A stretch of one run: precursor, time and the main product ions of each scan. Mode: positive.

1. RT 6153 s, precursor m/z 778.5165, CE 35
# STRONG
760.790, 759.482, 742.928, 742.200, 732.208, 719.730, 711.886, 615.554, 592.127, 581.565
# MEDIUM
712.798, 599.529, 516.280, 505.294

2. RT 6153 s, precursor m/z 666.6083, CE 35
# STRONG
648.759, 647.731

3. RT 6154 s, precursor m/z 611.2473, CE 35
# STRONG
583.384, 551.403
# MEDIUM
584.425, 552.358, 523.373
# WEAK
593.351, 579.384, 524.435, 491.365

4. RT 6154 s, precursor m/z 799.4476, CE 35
# STRONG
521.324
# MEDIUM
535.315
# WEAK
780.460, 611.201, 585.842

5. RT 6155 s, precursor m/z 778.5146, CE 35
# STRONG
760.291, 759.612, 742.722, 719.691
# MEDIUM
734.975, 693.691, 677.371, 635.594, 567.461, 512.253, 506.296, 504.958, 503.243, 370.882

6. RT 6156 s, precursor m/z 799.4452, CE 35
# STRONG
521.321
# MEDIUM
535.221
# WEAK
619.531

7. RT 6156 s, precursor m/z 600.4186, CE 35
# STRONG
582.477, 581.513
# MEDIUM
520.360, 508.575, 507.544, 415.448, 352.404, 221.141
# WEAK
554.249, 525.200, 490.392, 365.429, 255.182, 251.254

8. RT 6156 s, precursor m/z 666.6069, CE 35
# STRONG
647.681
# MEDIUM
648.716
# WEAK
649.413, 617.541, 599.739

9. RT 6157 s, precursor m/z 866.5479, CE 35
# STRONG
849.346, 848.706, 685.240, 521.183
# MEDIUM
503.298, 485.482
# WEAK
851.571, 746.537, 743.106, 681.754, 667.142, 620.501, 445.385, 339.681

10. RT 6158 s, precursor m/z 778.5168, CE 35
# STRONG
760.405, 759.722, 759.104
# MEDIUM
750.792, 742.648, 734.512, 729.596, 728.155, 716.601, 659.881, 595.246, 580.662, 504.683, 446.946

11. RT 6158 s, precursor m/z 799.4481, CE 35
# STRONG
521.326
# MEDIUM
535.342
# WEAK
781.463, 780.542, 762.556, 700.689, 687.662, 678.618, 571.661, 549.443, 503.782, 457.157, 355.174, 241.154

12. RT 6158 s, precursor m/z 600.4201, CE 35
# STRONG
582.559
# MEDIUM
581.508, 564.553, 554.403, 526.159, 520.385, 508.434, 507.430, 299.227, 221.067
# WEAK
391.339, 377.450, 255.216, 233.129

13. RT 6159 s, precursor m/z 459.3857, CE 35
# STRONG
441.411, 423.449
# MEDIUM
405.486
# WEAK
309.042, 243.075, 217.194, 204.938, 190.915, 177.027

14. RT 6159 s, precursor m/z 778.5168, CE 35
# STRONG
761.574, 733.701
# MEDIUM
747.610, 729.655, 719.364, 711.597, 704.628, 587.672, 586.676, 576.456, 547.493, 545.660, 474.987, 449.314

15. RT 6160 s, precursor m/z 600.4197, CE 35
# STRONG
582.508, 581.373
# MEDIUM
564.573, 508.432, 507.436, 490.467, 259.133, 221.057
# WEAK
554.353, 526.354, 525.372, 373.321, 285.243, 207.132

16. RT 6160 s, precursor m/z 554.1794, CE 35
# STRONG
535.530
# MEDIUM
536.527, 523.164, 518.768, 371.115
# WEAK
537.409, 509.581, 502.858, 479.110, 392.301, 358.416, 341.022, 327.318, 315.247

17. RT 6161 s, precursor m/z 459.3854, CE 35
# STRONG
441.397, 423.486
# WEAK
413.213, 405.366, 325.233, 233.237, 217.095, 207.138, 205.149, 187.086

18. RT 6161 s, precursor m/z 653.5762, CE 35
# STRONG
593.431, 383.379
# MEDIUM
635.740, 634.965, 594.465, 401.249, 355.268, 271.248, 201.078
# WEAK
406.918, 369.236, 273.079, 229.143, 215.139

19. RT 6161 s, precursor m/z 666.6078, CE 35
# STRONG
649.745, 648.789
# WEAK
643.953, 631.338, 621.402, 607.353, 600.724, 579.227, 557.068, 535.617, 509.492, 463.670, 412.879, 288.125

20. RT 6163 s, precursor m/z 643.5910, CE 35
# STRONG
625.496
# MEDIUM
611.085, 599.889, 597.202, 594.594
# WEAK
626.370, 587.376, 527.233, 449.251, 445.079, 417.324, 391.721, 307.339, 270.330

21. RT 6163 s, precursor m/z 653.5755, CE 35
# STRONG
635.460, 593.431, 383.352
# MEDIUM
594.466, 401.323, 389.430, 371.330, 355.315, 215.037, 201.088
# WEAK
521.147, 373.266, 341.232, 313.282

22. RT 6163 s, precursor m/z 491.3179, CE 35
# STRONG
473.384
# MEDIUM
472.436, 455.388, 433.461, 391.347
# WEAK
487.049, 475.121, 446.221, 436.210, 432.481, 409.321, 402.985, 319.064, 239.055

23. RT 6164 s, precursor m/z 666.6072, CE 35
# STRONG
649.651, 648.887
# WEAK
631.739, 621.703, 617.481, 600.870, 549.262, 537.471, 522.886, 431.702, 417.406, 379.350, 373.385, 335.806

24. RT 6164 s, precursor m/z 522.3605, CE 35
# STRONG
504.562, 491.166, 308.668, 268.074
# MEDIUM
505.884, 505.241, 480.523, 463.446, 397.263, 393.115, 339.788, 293.329, 251.265, 226.169

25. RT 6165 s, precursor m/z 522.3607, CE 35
# STRONG
504.877, 490.793, 382.652, 268.244, 261.052, 255.311, 247.060
# MEDIUM
487.710, 480.458, 449.479, 405.000, 379.341, 309.301, 169.155

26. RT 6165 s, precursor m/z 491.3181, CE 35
# STRONG
473.459
# MEDIUM
474.401, 472.705, 433.423
# WEAK
449.403, 431.480, 413.405, 409.354, 403.219, 393.325, 347.247, 270.915, 235.121, 188.930

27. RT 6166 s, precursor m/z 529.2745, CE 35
# STRONG
395.214

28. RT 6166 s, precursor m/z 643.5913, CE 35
# STRONG
626.242, 625.437, 611.365
# MEDIUM
612.348, 600.287, 597.389, 594.509, 587.760, 573.134, 495.851, 491.333, 399.145, 382.451, 373.083

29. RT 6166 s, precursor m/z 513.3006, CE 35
# STRONG
379.255

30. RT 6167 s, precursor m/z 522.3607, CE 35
# STRONG
504.548, 473.418, 271.317, 269.800
# MEDIUM
494.577, 477.543, 460.541, 405.331, 397.279, 379.080, 312.253, 268.324, 224.103, 173.927

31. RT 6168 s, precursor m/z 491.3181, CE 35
# STRONG
473.425
# MEDIUM
472.683, 268.124, 240.179
# WEAK
463.500, 433.115, 431.528, 409.342, 393.159, 384.996, 321.346, 234.789, 223.180, 201.066

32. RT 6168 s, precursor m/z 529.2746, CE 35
# STRONG
395.163

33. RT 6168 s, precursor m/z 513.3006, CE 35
# STRONG
379.252

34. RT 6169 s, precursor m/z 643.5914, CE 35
# STRONG
625.440
# MEDIUM
626.474, 612.308, 611.243, 585.253, 335.362
# WEAK
599.644, 587.591, 583.592, 557.426, 500.323, 469.268, 355.029, 349.334

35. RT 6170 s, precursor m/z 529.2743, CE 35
# STRONG
395.240

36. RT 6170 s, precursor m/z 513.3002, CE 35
# STRONG
379.252

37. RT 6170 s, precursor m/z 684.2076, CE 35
# STRONG
429.046
# MEDIUM
355.090, 341.154
# WEAK
325.080

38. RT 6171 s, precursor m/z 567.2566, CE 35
# STRONG
508.393
# MEDIUM
549.410, 509.394, 507.398, 494.425
# WEAK
552.302, 550.497, 548.537, 495.414, 493.426, 489.406

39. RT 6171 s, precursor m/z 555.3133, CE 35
# STRONG
321.313
# MEDIUM
161.129
# WEAK
537.528, 536.791, 403.308, 393.418, 377.251, 323.241, 245.172, 239.217

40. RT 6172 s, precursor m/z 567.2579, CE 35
# STRONG
508.425
# MEDIUM
549.426, 509.410, 507.439, 494.409
# WEAK
552.383, 550.415, 548.524, 495.371, 489.413

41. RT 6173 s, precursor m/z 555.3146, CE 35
# STRONG
321.288
# MEDIUM
537.217, 245.213, 161.063
# WEAK
421.253, 403.322, 395.416, 393.343, 377.324, 323.182, 253.234, 247.229

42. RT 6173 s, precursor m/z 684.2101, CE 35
# STRONG
429.025
# MEDIUM
355.099, 341.011
# WEAK
358.702, 325.091, 267.162

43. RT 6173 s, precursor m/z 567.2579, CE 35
# STRONG
549.430, 509.435, 508.456
# MEDIUM
550.433, 507.368, 494.398
# WEAK
552.400, 551.444, 510.445, 496.438, 495.375, 489.352, 477.438

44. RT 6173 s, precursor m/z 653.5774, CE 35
# STRONG
635.555, 593.346, 383.288
# MEDIUM
625.480, 594.458, 401.403, 389.169, 355.304, 341.257, 333.412, 215.218, 201.122
# WEAK
521.238, 369.360

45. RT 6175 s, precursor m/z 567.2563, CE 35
# STRONG
508.445
# MEDIUM
550.423, 549.419, 509.435, 507.572, 494.464
# WEAK
552.275, 548.566, 495.440, 493.578, 489.456, 435.383

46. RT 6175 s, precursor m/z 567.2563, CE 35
# STRONG
549.426, 509.397, 508.456
# MEDIUM
550.390, 507.564, 495.409, 494.442
# WEAK
553.421, 552.394, 551.370, 510.424, 496.480, 489.443, 477.409

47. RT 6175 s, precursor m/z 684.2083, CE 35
# STRONG
429.066
# MEDIUM
355.156, 341.145
# WEAK
324.986, 267.096, 221.058

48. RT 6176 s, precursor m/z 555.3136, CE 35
# STRONG
321.307
# MEDIUM
537.308, 377.377, 161.034
# WEAK
536.660, 523.430, 393.086, 323.355, 303.211, 253.244, 247.121, 245.250

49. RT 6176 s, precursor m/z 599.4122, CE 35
# STRONG
581.620
# MEDIUM
580.950, 571.454, 507.470, 365.356, 221.160
# WEAK
563.584, 543.571, 539.499, 419.501, 413.491, 391.368, 371.350, 299.181

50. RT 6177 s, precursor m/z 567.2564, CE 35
# STRONG
549.407, 509.405, 508.452
# MEDIUM
550.414, 507.430, 495.397, 494.423
# WEAK
552.346, 551.434, 510.394, 496.435, 490.419, 489.387, 477.454

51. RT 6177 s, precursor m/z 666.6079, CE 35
# STRONG
648.572
# MEDIUM
647.559, 617.460, 603.487, 335.738
# WEAK
631.351, 570.709, 557.447, 519.251, 452.190, 309.906, 309.230, 265.009, 260.991

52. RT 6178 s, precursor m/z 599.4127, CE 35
# STRONG
581.530, 507.554, 221.206
# MEDIUM
580.899, 571.493, 431.389, 391.397, 387.406, 371.350, 299.292
# WEAK
563.519, 543.438, 419.506, 247.114

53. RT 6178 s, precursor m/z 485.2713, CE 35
# STRONG
321.227, 161.091
# WEAK
351.292, 176.998

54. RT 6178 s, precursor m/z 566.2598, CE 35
# STRONG
508.404
# MEDIUM
549.426, 507.424, 494.426
# WEAK
552.353, 548.487, 506.532, 495.460, 493.547, 489.502, 449.429, 435.405

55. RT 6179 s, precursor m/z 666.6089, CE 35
# STRONG
648.705, 647.741, 617.458
# MEDIUM
607.073, 599.506, 592.625
# WEAK
633.512, 632.423, 630.279, 613.202, 461.435, 460.369, 420.395, 407.341

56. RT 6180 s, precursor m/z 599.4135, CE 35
# STRONG
581.588, 221.130
# MEDIUM
580.939, 563.552, 507.434, 431.447, 413.474, 391.363, 299.235
# WEAK
543.520, 387.407, 377.412, 207.141, 181.111

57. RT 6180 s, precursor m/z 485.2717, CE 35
# STRONG
321.211, 161.095
# WEAK
467.458, 293.109, 177.070, 144.073

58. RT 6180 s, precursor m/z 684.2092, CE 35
# STRONG
429.060
# MEDIUM
430.066, 355.087, 341.084
# WEAK
356.192, 342.068, 325.150

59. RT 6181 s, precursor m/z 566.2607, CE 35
# STRONG
508.394
# MEDIUM
549.406, 507.409, 494.355
# WEAK
552.448, 548.664, 506.568, 495.475, 493.436, 489.410, 449.465, 435.402

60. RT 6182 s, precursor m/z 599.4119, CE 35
# STRONG
582.562, 581.493, 419.446, 221.103
# MEDIUM
564.481, 543.341, 507.525, 431.383, 392.462, 391.370, 387.414, 377.350, 365.303, 299.233

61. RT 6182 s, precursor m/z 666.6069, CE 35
# STRONG
648.551
# MEDIUM
647.627, 630.487, 617.609, 609.580, 606.521
# WEAK
649.378, 642.759, 636.902, 620.156, 616.868, 576.011, 546.166, 428.495

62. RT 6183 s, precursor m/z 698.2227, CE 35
# STRONG
429.104
# MEDIUM
680.659, 679.754, 666.399, 648.612, 637.440, 441.513, 341.058
# WEAK
665.664, 630.029, 567.314, 553.597, 499.856, 444.915

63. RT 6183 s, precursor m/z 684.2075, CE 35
# STRONG
429.038, 341.064
# MEDIUM
430.099, 355.095
# WEAK
358.671, 356.172, 342.111, 325.099

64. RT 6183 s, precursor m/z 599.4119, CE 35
# STRONG
583.397, 582.555, 221.108
# MEDIUM
419.388, 393.369, 392.321, 391.355, 222.108
# WEAK
544.390, 542.410, 301.257, 224.194, 223.217, 209.164

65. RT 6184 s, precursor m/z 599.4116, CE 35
# STRONG
582.551, 581.518, 419.374, 221.156
# MEDIUM
543.540, 507.368, 432.361, 431.302, 420.433, 392.415, 391.386, 365.192, 251.087, 209.212

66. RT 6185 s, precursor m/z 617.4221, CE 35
# STRONG
599.574
# MEDIUM
598.793, 525.497
# WEAK
581.656, 580.688, 559.589, 524.467, 431.307, 391.465, 389.351, 300.298, 221.138, 207.204

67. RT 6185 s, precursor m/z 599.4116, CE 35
# STRONG
583.562, 582.426, 221.181
# MEDIUM
565.594, 545.510, 508.401, 420.454, 419.663, 415.369, 393.270, 391.482, 375.451, 222.176
# WEAK
392.448

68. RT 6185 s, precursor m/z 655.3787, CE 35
# STRONG
597.417
# MEDIUM
636.582, 563.402, 549.435
# WEAK
637.589, 594.367, 505.393, 384.395, 383.261

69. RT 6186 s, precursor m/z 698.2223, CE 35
# STRONG
429.081, 341.000
# MEDIUM
680.676, 679.875, 666.516, 354.967
# WEAK
662.282, 649.897, 648.464, 630.615, 623.791, 612.178, 530.579, 441.199

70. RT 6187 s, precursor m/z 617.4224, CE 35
# STRONG
599.405
# MEDIUM
598.420, 581.667, 525.524
# WEAK
559.535, 558.485, 543.151, 524.724, 523.908, 431.348, 391.381, 335.234, 299.303, 221.208

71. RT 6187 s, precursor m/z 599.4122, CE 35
# STRONG
582.471, 581.448, 419.388, 221.178
# MEDIUM
544.518, 543.466, 542.597, 431.402, 420.405, 392.411, 391.323, 377.372, 365.368, 251.318

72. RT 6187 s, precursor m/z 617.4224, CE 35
# STRONG
600.561, 599.557
# WEAK
582.618, 560.719, 559.518, 558.533, 526.552, 525.305, 432.427, 431.484, 392.319, 312.274, 237.155, 221.245

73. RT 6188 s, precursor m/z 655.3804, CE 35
# STRONG
597.354
# MEDIUM
563.428, 549.363
# WEAK
637.493, 636.611, 384.408

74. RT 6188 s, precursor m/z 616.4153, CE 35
# STRONG
598.469, 597.474, 523.429
# MEDIUM
558.456, 524.496, 247.250, 221.140
# WEAK
579.565, 557.393, 509.475, 445.507, 407.373, 390.395, 389.374

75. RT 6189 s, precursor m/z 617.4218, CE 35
# STRONG
599.541
# MEDIUM
598.496, 559.478, 525.466, 524.439, 221.144
# WEAK
602.613, 581.449, 558.565, 445.464, 431.471, 391.363, 390.309, 299.309

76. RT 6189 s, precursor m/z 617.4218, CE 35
# STRONG
600.507, 599.417
# MEDIUM
560.561, 559.430
# WEAK
582.321, 581.588, 525.481, 391.280, 386.889, 378.386, 314.049, 300.329, 221.157

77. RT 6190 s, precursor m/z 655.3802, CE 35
# STRONG
597.392
# MEDIUM
563.408, 549.488
# WEAK
637.649

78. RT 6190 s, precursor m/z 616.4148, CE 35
# STRONG
598.463, 597.489, 524.435, 523.403
# MEDIUM
558.537, 557.414, 221.149
# WEAK
580.502, 579.562, 445.513, 430.380, 389.428, 287.337, 247.138

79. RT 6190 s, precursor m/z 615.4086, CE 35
# STRONG
597.460, 523.448
# MEDIUM
221.146
# WEAK
579.560, 557.444, 541.538, 509.462, 505.507, 429.386, 407.221, 389.348, 387.382, 287.242, 209.240

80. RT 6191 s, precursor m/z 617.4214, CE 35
# STRONG
600.643, 599.579, 559.427
# MEDIUM
581.801, 560.661, 392.283
# WEAK
602.502, 560.031, 474.702, 432.511, 431.659, 288.330, 221.273, 207.155

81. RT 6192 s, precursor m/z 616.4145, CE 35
# STRONG
598.538, 597.538, 524.498
# MEDIUM
558.495, 523.743, 287.177, 221.117
# WEAK
580.531, 557.432, 542.463, 417.367, 407.468, 365.266, 363.304

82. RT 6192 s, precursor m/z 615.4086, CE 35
# STRONG
597.509, 523.495
# MEDIUM
557.486
# WEAK
579.548, 541.370, 509.494, 505.458, 429.416, 417.482, 407.419, 389.276, 387.379, 363.354, 221.143

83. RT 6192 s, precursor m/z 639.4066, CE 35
# STRONG
581.474
# MEDIUM
547.463
# WEAK
533.513, 489.474, 475.479

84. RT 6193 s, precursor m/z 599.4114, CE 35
# STRONG
583.501
# MEDIUM
545.494, 433.461, 421.459, 393.390, 392.344, 222.156, 221.144
# WEAK
565.540, 543.442, 420.447, 389.335, 300.271, 223.242

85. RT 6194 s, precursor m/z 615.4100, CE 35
# STRONG
597.547, 523.479
# MEDIUM
557.482, 221.157
# WEAK
579.492, 541.486, 509.431, 505.481, 429.405, 417.352, 389.428, 387.384, 363.349, 287.258

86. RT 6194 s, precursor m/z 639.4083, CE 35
# STRONG
581.454
# WEAK
547.454, 533.405

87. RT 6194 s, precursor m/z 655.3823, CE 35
# STRONG
597.386
# MEDIUM
598.466, 563.375, 549.379
# WEAK
564.462, 550.479, 491.412

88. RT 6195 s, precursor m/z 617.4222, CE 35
# STRONG
601.462, 600.422
# MEDIUM
561.603, 560.492
# WEAK
582.610, 545.465, 544.285, 527.436, 446.483, 433.406, 432.175, 392.454, 375.345, 223.084

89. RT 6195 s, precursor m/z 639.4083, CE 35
# STRONG
581.486
# MEDIUM
582.544
# WEAK
547.393, 533.403

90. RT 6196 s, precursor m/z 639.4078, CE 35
# STRONG
581.471
# WEAK
547.504, 533.474, 489.495

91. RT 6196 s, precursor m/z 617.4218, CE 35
# STRONG
601.573, 600.546
# MEDIUM
560.747, 559.952
# WEAK
583.394, 561.519, 527.533, 526.479, 525.537, 432.295, 374.341, 373.195, 221.982, 221.191

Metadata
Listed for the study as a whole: Petroselinum crispum, blank sample
MS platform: LTQ-FT (Thermo Fisher Scientific)
This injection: cultivar: Paramount; tissue: shoot; organism: Petroselinum crispum; treatment: cultivation shelf grown, 15N labeled
Dataset: LC-MS analysis of parsley
